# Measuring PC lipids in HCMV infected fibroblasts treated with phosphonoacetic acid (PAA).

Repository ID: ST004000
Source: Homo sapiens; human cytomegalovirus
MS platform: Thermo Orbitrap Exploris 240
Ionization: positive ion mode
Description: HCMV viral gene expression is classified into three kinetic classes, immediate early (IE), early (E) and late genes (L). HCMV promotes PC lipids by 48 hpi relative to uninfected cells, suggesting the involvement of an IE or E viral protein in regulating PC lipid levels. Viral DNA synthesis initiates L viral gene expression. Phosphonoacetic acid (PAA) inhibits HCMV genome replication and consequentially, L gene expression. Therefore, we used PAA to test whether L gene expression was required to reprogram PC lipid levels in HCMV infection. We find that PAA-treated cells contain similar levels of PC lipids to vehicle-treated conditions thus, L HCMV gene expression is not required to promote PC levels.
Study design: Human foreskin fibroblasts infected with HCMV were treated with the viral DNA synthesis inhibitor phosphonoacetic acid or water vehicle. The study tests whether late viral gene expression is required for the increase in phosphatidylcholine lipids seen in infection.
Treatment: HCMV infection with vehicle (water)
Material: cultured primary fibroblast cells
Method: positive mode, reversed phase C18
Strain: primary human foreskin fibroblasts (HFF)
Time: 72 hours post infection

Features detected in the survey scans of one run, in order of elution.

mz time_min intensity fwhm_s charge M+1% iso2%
274.2740 26.52 1.2e5 15 - - -
295.1902 26.52 8.7e4 20 - - -
543.3401 26.54 7.2e4 11 1 42 -
499.3141 26.55 9.4e4 10 - - -
302.3054 26.55 7.0e4 10 - - -
225.1961 26.57 4.6e5 90 - - -
804.4892 26.58 1.3e5 17 1 65 -
221.1172 26.58 1.2e5 18 - - -
565.8549 26.58 9.9e4 3 - - -
290.2689 26.58 8.3e4 14 - - -
936.5681 26.60 1.2e5 9 1 57 -
521.3270 26.60 1.0e5 9 - - -
980.5949 26.60 9.3e4 10 1 63 -
892.5415 26.62 1.5e5 9 1 55 -
515.4240 26.62 1.2e5 6 - - -
371.1627 26.62 7.4e4 9 - - -
240.2323 26.62 6.9e4 20 - - -
672.4106 26.63 1.2e5 7 - - -
291.1953 26.63 9.9e4 15 - - -
1085.6606 26.63 8.7e4 5 - - -
848.5154 26.65 2.1e5 11 1 48 -
760.4629 26.65 1.6e5 12 1 40 -
595.3713 26.65 1.2e5 11 2 78 -
309.2059 26.65 1.1e5 18 - - -
296.2220 26.65 7.7e4 15 - - -
722.5050 26.65 7.5e4 13 - - -
289.2100 26.67 1.0e5 5 - - -
500.3711 26.67 9.8e4 10 - - -
529.4397 26.67 9.1e4 13 - - -
314.1467 26.67 9.0e4 19 - - -
248.0255 26.67 7.8e4 16 - - -
732.5494 26.67 7.5e4 13 - - -
205.0859 26.68 1.9e5 19 - - -
716.4370 26.68 1.6e5 11 1 49 -
573.3582 26.68 1.1e5 9 2 71 -
402.3578 26.68 1.1e5 14 - - -
249.1848 26.68 8.8e4 24 - - -
612.1822 26.68 7.6e4 41 - - -
687.2014 26.68 7.5e4 198 - - -
386.2326 26.70 1.1e5 16 - - -
